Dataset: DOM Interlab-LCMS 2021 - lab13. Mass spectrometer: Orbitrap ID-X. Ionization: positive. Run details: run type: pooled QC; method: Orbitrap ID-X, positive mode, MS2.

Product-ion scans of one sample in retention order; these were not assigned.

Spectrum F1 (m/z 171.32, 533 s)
mz,intensity
171.32,100
131.10,5
130.29,7
130.22,4
89.16,57
83.17,22
72.12,84
70.13,11
57.13,6
55.11,25

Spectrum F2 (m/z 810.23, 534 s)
mz,intensity
634.03,4
458.82,5
440.80,43
439.79,100
423.74,7
173.54,47

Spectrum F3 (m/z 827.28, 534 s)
mz,intensity
635.03,6
634.03,7
457.82,6
440.80,62
439.79,100
421.76,7
173.54,41

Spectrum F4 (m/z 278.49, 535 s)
mz,intensity
278.49,43
237.17,6
219.27,100
214.13,24
201.25,39
173.54,6
170.10,9
166.25,40
151.21,15
149.17,11

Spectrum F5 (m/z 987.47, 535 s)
mz,intensity
649.03,11
648.02,7
472.82,9
471.81,9
454.79,91
453.79,100
173.54,6

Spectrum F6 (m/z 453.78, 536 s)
mz,intensity
453.79,100
435.76,6
413.68,16
407.73,5
189.35,5
173.54,8
161.29,4
149.28,7
146.85,4
123.24,7
122.47,4
106.03,4
89.15,4
73.27,5

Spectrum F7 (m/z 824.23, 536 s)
mz,intensity
719.35,8
617.15,7
574.09,8
471.81,8
454.79,58
453.79,86
304.36,8
303.47,8
292.57,8
285.84,7
268.40,7
241.53,7
206.01,7
173.54,100

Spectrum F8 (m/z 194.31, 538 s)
mz,intensity
194.31,100
176.24,5
173.54,5
153.16,4
153.15,4
149.21,15
135.18,84
112.10,5
112.08,5
110.07,4
107.16,10
71.03,4
71.01,4
58.12,19

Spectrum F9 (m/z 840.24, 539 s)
mz,intensity
489.83,33
488.83,34
471.80,57
470.80,72
469.80,32
454.79,45
453.78,30
436.76,26
435.76,35
424.75,32
423.75,64
201.36,25
189.35,36
173.54,100

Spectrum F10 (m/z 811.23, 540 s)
mz,intensity
808.65,8
576.41,6
573.67,7
563.76,7
557.97,6
424.75,15
423.74,61
403.37,7
275.08,7
213.92,7
177.61,5
173.55,100
173.54,22
140.87,5

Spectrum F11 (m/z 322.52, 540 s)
mz,intensity
322.37,7
282.53,4
282.50,12
187.28,5
186.33,8
173.55,19
169.29,30
151.26,9
141.27,9
138.20,5
137.20,100
115.19,8
97.16,5
61.73,5

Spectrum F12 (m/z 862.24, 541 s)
mz,intensity
862.24,100
687.04,18
686.04,15
653.89,11
606.30,11
510.83,14
509.83,40
375.42,32
357.40,12
344.47,10
213.42,9
199.22,12
173.55,99
173.54,19

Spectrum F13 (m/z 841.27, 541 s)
mz,intensity
489.83,28
488.83,55
487.83,30
471.81,44
470.80,100
469.80,45
454.79,11
453.78,22
452.77,15
451.77,8
435.76,11
423.75,15
173.54,9
141.16,13

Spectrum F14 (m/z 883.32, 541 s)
mz,intensity
691.08,10
601.86,4
506.48,4
496.84,100
495.84,88
466.62,5
396.63,4
173.55,8
173.54,7

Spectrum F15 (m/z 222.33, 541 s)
mz,intensity
222.41,8
222.33,100
178.30,41
173.54,7
163.20,22
158.13,8
140.10,17
135.18,34
119.17,45
112.08,31
107.16,6
91.14,36
59.13,7
58.12,47

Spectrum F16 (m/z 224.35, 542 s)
mz,intensity
224.35,100
183.17,24
165.22,38
160.13,29
155.14,30
142.10,23
132.11,27
121.18,26
114.08,67
93.16,58
91.14,10
79.13,20
60.14,7
58.12,13

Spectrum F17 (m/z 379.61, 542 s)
mz,intensity
338.44,5
257.56,4
251.34,15
250.33,100
233.31,12
232.31,73
189.30,5
173.55,10
173.54,16
112.39,4
75.52,4
71.16,5
69.93,5
68.71,5

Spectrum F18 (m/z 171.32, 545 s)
mz,intensity
171.32,100
131.10,5
130.29,13
130.22,5
89.16,57
83.17,22
72.12,82
70.13,4
57.13,4
55.11,24

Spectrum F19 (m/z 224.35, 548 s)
mz,intensity
166.22,24
162.13,49
144.10,24
142.10,17
141.14,26
140.13,15
118.10,100
117.09,40
114.08,36
100.21,26
100.07,19
94.17,25
93.16,20
61.10,14

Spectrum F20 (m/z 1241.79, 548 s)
mz,intensity
873.33,29
855.30,100
854.30,23
598.97,29
597.97,24
580.95,70
579.94,50
471.81,17
454.79,40
453.78,52
408.74,25
407.73,32
189.35,27
175.32,11

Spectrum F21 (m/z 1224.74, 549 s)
mz,intensity
855.30,100
854.30,25
598.98,30
597.97,37
580.95,83
579.94,62
472.82,17
454.79,56
453.79,55
408.74,40
407.73,33
217.37,14
189.35,30
173.54,29

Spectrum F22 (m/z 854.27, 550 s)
mz,intensity
648.02,12
471.81,7
453.79,100
173.55,13

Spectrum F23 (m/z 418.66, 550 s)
mz,intensity
402.62,15
401.62,61
329.49,19
201.31,100
183.28,25
173.54,34
149.17,53
147.21,25
137.20,16
129.18,43
111.15,36
101.16,13
85.19,16
71.16,28

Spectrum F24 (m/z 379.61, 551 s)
mz,intensity
251.34,11
250.33,100
233.31,12
232.31,70
232.29,6
173.54,10
167.38,4
105.14,6
79.36,4
71.16,6

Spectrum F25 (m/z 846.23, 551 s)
mz,intensity
846.23,72
671.03,88
670.03,100
535.89,22
534.89,34
512.85,10
511.85,13
494.82,34
493.82,60
376.43,14
375.43,69
357.40,7
217.25,6
199.22,23

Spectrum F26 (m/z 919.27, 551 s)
mz,intensity
879.20,100
878.20,23
745.05,11
703.00,17
684.97,17
683.97,18
581.83,13
568.84,38
567.84,37
454.79,78
453.79,92
291.27,28
231.19,9
173.54,83

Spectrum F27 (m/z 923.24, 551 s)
mz,intensity
883.21,18
878.20,46
701.99,24
656.95,11
608.90,37
607.90,24
585.86,43
584.86,42
567.83,54
566.83,47
454.79,61
453.79,100
173.54,85
100.21,11

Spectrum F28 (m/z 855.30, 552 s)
mz,intensity
649.03,7
648.02,7
471.81,6
454.79,69
453.79,100
173.55,16

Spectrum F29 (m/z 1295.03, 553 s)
mz,intensity
650.03,15
649.03,23
648.02,16
562.77,6
473.82,17
472.82,54
471.81,49
455.79,36
454.79,90
453.79,100
173.55,8
173.54,14
146.85,7
146.85,8

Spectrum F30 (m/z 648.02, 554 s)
mz,intensity
648.02,14
454.79,33
453.79,100
435.76,4

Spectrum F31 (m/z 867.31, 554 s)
mz,intensity
692.03,33
674.00,6
649.03,11
648.02,9
472.82,4
471.81,7
454.79,70
453.79,100
397.43,29
173.54,37
159.16,4

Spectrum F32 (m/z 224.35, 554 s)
mz,intensity
224.35,100
183.17,24
165.22,38
160.13,29
155.14,31
142.10,20
132.11,27
121.19,25
114.08,68
93.16,60
91.14,10
79.13,18
73.01,8
58.12,12

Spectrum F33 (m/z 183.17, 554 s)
mz,intensity
183.37,16
173.55,22
173.54,59
155.14,9
142.12,46
142.10,13
132.11,17
119.09,81
114.08,100
101.06,21
91.04,12
73.01,11
59.99,20
57.00,16

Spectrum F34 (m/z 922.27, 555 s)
mz,intensity
882.20,17
877.19,44
789.09,7
748.05,10
719.01,7
700.98,21
682.96,8
656.95,10
607.90,10
592.87,10
584.86,44
566.83,100
453.79,97
173.54,8

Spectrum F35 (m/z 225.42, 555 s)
mz,intensity
225.42,85
225.35,88
185.17,49
173.54,24
166.22,22
162.13,44
141.14,79
140.13,42
118.10,100
117.09,36
114.08,20
100.21,29
94.17,28
93.16,24

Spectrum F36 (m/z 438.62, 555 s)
mz,intensity
303.44,40
302.44,18
286.40,12
285.40,9
242.37,44
241.36,23
239.34,4
210.31,8
209.30,5
173.55,7
173.54,10
138.20,37
137.20,100

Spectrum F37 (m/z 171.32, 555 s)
mz,intensity
171.32,100
130.29,14
130.22,5
130.19,3
89.16,59
83.17,16
72.12,71
70.13,7
57.13,5
55.11,22

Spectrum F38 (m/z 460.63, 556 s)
mz,intensity
460.63,100
411.47,3
341.36,3
332.93,3
321.01,3
305.04,3
285.80,3
212.01,3
173.57,3
173.54,13
160.93,3
146.40,3
103.04,3
101.89,3

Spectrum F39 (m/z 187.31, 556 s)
mz,intensity
187.31,44
146.21,4
88.11,100
83.17,23
55.11,13

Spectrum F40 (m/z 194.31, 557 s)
mz,intensity
194.31,100
176.25,10
173.55,7
173.54,4
153.15,4
149.21,13
135.18,85
130.11,4
112.10,5
112.08,10
107.16,14
71.03,4
58.12,23

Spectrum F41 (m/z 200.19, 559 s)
mz,intensity
200.19,10
177.15,20
173.54,9
159.12,44
154.11,20
138.12,54
136.08,17
126.09,6
118.08,6
115.09,100
108.06,6
97.06,7
74.17,7
55.99,61

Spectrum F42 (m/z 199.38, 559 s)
mz,intensity
199.38,39
173.54,7
159.12,29
158.31,21
138.12,12
136.08,30
115.09,95
100.17,26
97.06,19
83.17,11
74.17,100
73.01,7
72.12,9
55.99,45

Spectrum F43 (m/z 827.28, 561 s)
mz,intensity
649.03,13
648.02,14
472.82,5
471.81,8
454.79,54
453.82,5
453.79,100
435.76,4
173.55,11
173.54,22

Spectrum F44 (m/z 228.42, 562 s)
mz,intensity
228.46,32
193.35,25
175.32,48
143.13,18
120.09,26
119.20,15
109.21,46
97.20,18
95.18,100
83.17,34
81.15,49
69.14,21
67.12,37
55.11,38

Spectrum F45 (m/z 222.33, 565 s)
mz,intensity
222.40,9
222.37,8
222.33,100
178.30,37
173.54,8
163.20,23
158.13,11
140.10,19
135.18,40
119.17,44
112.08,29
91.14,32
59.13,8
58.12,48

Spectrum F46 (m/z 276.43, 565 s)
mz,intensity
276.55,26
140.25,11
137.20,100
123.20,8
95.18,10

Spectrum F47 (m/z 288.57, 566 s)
mz,intensity
288.58,100
220.84,4
210.87,4
204.01,4
173.54,16
171.31,12
169.55,4
162.54,4
148.54,4
106.19,29
88.16,11
81.47,4
71.16,6
57.13,16

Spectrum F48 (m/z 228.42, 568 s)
mz,intensity
228.46,17
228.42,11
193.35,20
175.32,46
133.23,15
120.09,17
109.21,52
97.20,20
95.18,100
83.17,30
81.15,47
69.14,17
67.12,39
55.11,32

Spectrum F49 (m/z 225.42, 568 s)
mz,intensity
225.42,100
225.35,69
185.17,31
166.22,24
162.13,43
143.26,14
141.14,75
140.13,33
118.10,96
117.09,30
114.08,19
100.21,31
94.17,22
93.16,23

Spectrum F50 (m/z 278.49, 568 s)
mz,intensity
278.49,41
278.45,5
237.17,9
219.27,100
214.13,17
201.25,31
177.23,5
173.54,7
170.10,7
166.25,42
151.21,16
149.17,14

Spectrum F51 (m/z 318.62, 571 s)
mz,intensity
318.62,54
278.49,100
256.52,22
194.56,4
173.54,8
166.25,48
163.56,4
157.71,5
151.25,6
151.21,11
146.85,6
119.05,4
89.15,5
88.16,7

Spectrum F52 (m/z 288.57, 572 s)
mz,intensity
288.58,100
285.37,6
224.78,6
173.55,26
172.70,6
171.31,12
131.20,6
106.19,23
92.81,6
90.83,6
88.16,8
85.19,7
60.20,6
57.13,28

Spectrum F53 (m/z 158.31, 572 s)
mz,intensity
158.35,4
158.31,100
158.25,36
131.96,3
131.81,3
122.07,3
102.19,21
95.18,3
92.81,3
84.47,4
71.19,3
69.65,4
58.12,7
57.13,19

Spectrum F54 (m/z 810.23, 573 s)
mz,intensity
636.04,4
635.03,7
458.83,7
441.80,26
440.80,100
439.79,59
173.55,10
173.54,5

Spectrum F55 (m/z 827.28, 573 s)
mz,intensity
741.52,11
442.81,16
441.80,100
440.80,84
439.79,46
307.23,8
296.51,10
263.57,9
218.98,9
209.65,8
173.54,34
173.53,13
155.50,8
146.85,11

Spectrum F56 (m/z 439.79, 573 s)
mz,intensity
439.79,100
439.76,4
421.76,4
285.50,2
271.47,3
219.39,2
189.35,3
173.55,23
173.54,6
149.28,5
121.22,3
115.19,3
107.19,2
95.18,3

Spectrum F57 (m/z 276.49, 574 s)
mz,intensity
276.55,19
276.51,14
215.52,7
212.15,6
201.84,7
173.55,21
173.54,25
151.25,100
133.22,26
117.51,7
103.47,6
96.59,7
89.15,86
67.12,15

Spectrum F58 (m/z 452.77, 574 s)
mz,intensity
435.76,29
407.74,42
317.51,92
273.44,30
255.41,32
217.32,47
173.54,36
163.29,79
155.22,78
149.28,32
146.85,29
145.27,71
95.18,35
89.15,100

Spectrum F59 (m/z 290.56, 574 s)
mz,intensity
251.30,100
250.43,58
250.33,34
243.49,55
233.31,11
232.31,53
204.28,16
173.54,40
153.22,12
118.20,9
105.14,9
95.14,17
88.16,10
59.37,9

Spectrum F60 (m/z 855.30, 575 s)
mz,intensity
472.82,12
471.81,14
454.79,66
453.79,100
173.55,7
173.54,8
155.19,4

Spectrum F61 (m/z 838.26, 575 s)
mz,intensity
834.53,8
644.92,10
469.80,32
455.79,29
454.79,70
453.79,100
304.86,7
255.36,7
229.19,7
182.16,7
174.88,7
173.55,23
173.54,25
141.16,7

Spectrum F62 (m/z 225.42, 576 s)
mz,intensity
225.42,100
225.35,36
166.22,12
162.13,23
144.10,14
143.26,14
141.14,18
118.10,61
117.09,19
100.21,36
100.07,11
94.17,14
93.16,10
61.10,10

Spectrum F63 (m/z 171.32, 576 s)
mz,intensity
171.32,100
149.12,5
130.29,13
130.22,7
89.16,61
83.17,21
72.12,81
70.13,8
57.13,4
55.11,19

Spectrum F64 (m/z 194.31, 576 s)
mz,intensity
194.31,100
173.55,6
149.21,17
135.18,90
112.10,9
112.08,14
107.16,13
91.14,4
71.03,7
71.01,4
58.12,19

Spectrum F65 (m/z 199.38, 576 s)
mz,intensity
199.38,37
159.12,30
158.31,100
138.12,10
136.08,21
118.08,8
115.09,69
102.19,18
100.17,22
97.06,19
91.04,7
74.17,95
57.13,9
55.99,38

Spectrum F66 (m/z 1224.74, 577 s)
mz,intensity
855.30,82
854.30,20
598.97,47
597.97,31
580.95,89
579.94,74
454.79,59
453.79,70
408.74,41
407.73,44
217.37,18
189.35,36
175.32,14
173.54,100

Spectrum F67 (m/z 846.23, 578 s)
mz,intensity
846.23,75
671.03,73
670.03,85
494.82,53
493.82,100
476.79,5
475.79,6
376.43,11
375.43,63
357.40,8
217.25,6
199.22,22
181.19,5
173.54,13

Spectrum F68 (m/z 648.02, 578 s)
mz,intensity
455.79,22
454.79,100
453.79,25
436.76,5

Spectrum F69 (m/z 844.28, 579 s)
mz,intensity
457.81,21
456.80,82
455.79,100
454.79,96
453.79,40
438.78,10
437.77,8
238.39,8
237.38,13
192.37,8
191.37,13
173.55,12
173.54,45
141.16,11

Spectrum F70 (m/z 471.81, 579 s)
mz,intensity
471.81,100
453.79,6
375.53,5
264.39,5
235.40,18
180.38,5
175.32,9
173.55,6
173.54,10
146.85,7
114.16,5
95.18,5
93.46,6
86.32,5

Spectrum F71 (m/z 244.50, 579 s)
mz,intensity
244.51,100
244.45,13
197.96,5
192.13,7
173.55,18
173.54,15
131.02,5
119.93,5
100.03,6
99.55,5
71.16,9
62.12,8
58.12,5
57.13,15

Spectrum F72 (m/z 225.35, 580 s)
mz,intensity
225.42,100
225.35,6
185.17,3
162.13,3
143.26,11
141.14,5
140.13,3
118.10,7
117.09,2
100.21,33
94.17,2
83.17,10
61.10,13
55.11,5

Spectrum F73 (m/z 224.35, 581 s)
mz,intensity
224.35,100
183.17,31
165.22,41
160.13,32
155.14,33
142.10,24
132.11,34
121.18,25
114.08,68
93.16,60
91.14,10
79.13,19
60.14,10
58.12,14

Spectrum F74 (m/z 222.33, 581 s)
mz,intensity
222.33,100
181.17,7
178.30,45
163.20,23
158.13,8
140.10,18
135.18,38
130.11,8
119.17,54
118.16,12
113.08,9
112.08,36
91.14,31
58.12,48

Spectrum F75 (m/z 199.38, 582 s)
mz,intensity
199.38,39
177.15,12
173.54,12
159.12,34
158.31,69
154.11,17
138.12,52
136.08,17
115.09,75
102.19,12
100.17,33
74.17,100
55.99,46
55.11,8

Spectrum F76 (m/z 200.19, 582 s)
mz,intensity
200.44,100
159.12,35
154.11,8
138.12,21
136.08,36
118.08,10
115.09,91
108.06,9
97.06,33
91.04,12
73.01,10
71.16,8
57.13,23
55.99,62

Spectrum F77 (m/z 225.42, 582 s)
mz,intensity
225.42,100
143.26,12
100.21,33
83.17,11
61.10,14
55.11,6

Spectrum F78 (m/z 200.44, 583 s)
mz,intensity
200.44,100
200.34,8
200.19,9
177.15,11
173.54,10
159.12,20
154.11,6
138.12,42
136.08,10
118.08,7
115.09,52
71.16,8
57.13,21
55.99,39

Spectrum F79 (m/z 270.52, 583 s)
mz,intensity
270.55,14
229.46,13
225.42,100
206.40,7
178.21,7
173.55,11
167.50,7
150.53,6
141.06,6
123.42,7
100.21,9
93.85,6
87.71,6
59.36,6

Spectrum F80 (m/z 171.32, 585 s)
mz,intensity
171.32,100
130.29,14
130.22,5
89.16,64
83.17,20
72.12,80
70.13,10
57.13,6
55.11,20

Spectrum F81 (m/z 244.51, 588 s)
mz,intensity
244.51,100
244.45,3
198.95,1
174.49,1
173.54,3
162.90,1
135.29,1
116.20,1
85.19,4
73.64,1
71.16,7
62.30,1
62.12,20
57.13,14

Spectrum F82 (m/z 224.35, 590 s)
mz,intensity
224.35,100
183.17,27
165.22,43
160.13,30
155.14,39
142.10,24
132.10,28
121.18,25
114.08,68
93.16,63
91.14,11
79.13,18
60.14,8
58.12,12

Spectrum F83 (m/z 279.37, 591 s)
mz,intensity
220.28,12
219.27,7
173.54,4
137.20,100

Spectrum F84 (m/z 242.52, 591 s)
mz,intensity
242.52,100
201.40,6
194.17,6
178.16,17
173.54,12
172.15,6
160.13,49
150.13,10
148.29,6
132.10,47
116.09,38
71.16,15
70.39,6
57.13,19

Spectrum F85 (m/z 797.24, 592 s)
mz,intensity
752.90,5
648.02,15
454.79,49
453.79,100
453.75,8
390.51,5
380.46,5
364.48,5
298.36,5
294.72,5
255.44,5
173.55,32
173.54,24

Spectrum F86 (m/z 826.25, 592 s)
mz,intensity
456.81,38
455.80,58
438.78,47
437.77,73
409.75,23
397.70,14
317.36,14
261.44,17
235.40,18
203.38,16
189.35,33
159.19,34
149.28,14
141.16,100

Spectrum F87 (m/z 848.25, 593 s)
mz,intensity
848.25,100
690.55,6
673.05,44
672.04,60
496.84,19
495.84,38
375.43,17
239.33,13
221.30,9
217.25,7
199.22,6
173.56,6
173.54,21
146.85,6

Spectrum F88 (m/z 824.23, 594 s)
mz,intensity
707.87,6
695.65,6
648.02,8
576.37,6
471.81,12
454.79,53
453.79,100
436.76,6
435.76,22
265.16,5
185.57,5
173.55,19
173.54,46
141.16,18

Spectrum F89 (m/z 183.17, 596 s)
mz,intensity
183.37,9
183.17,9
173.54,47
160.13,14
155.14,45
142.12,100
138.24,8
132.11,38
119.09,90
114.08,74
91.04,7
73.01,17
59.99,28
57.00,13

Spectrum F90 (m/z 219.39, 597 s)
mz,intensity
219.43,7
219.39,100
203.34,27
177.15,7
173.54,16
138.12,39
121.22,6
115.09,54
109.34,6
108.56,6
97.06,16
81.99,6
75.79,6
55.99,13

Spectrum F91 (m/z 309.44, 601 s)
mz,intensity
309.46,4
309.44,100
291.82,2
291.43,2
209.22,2
173.54,27
162.88,2
139.81,2
138.11,2
117.21,4
113.35,2
109.61,2
105.71,2
59.11,29
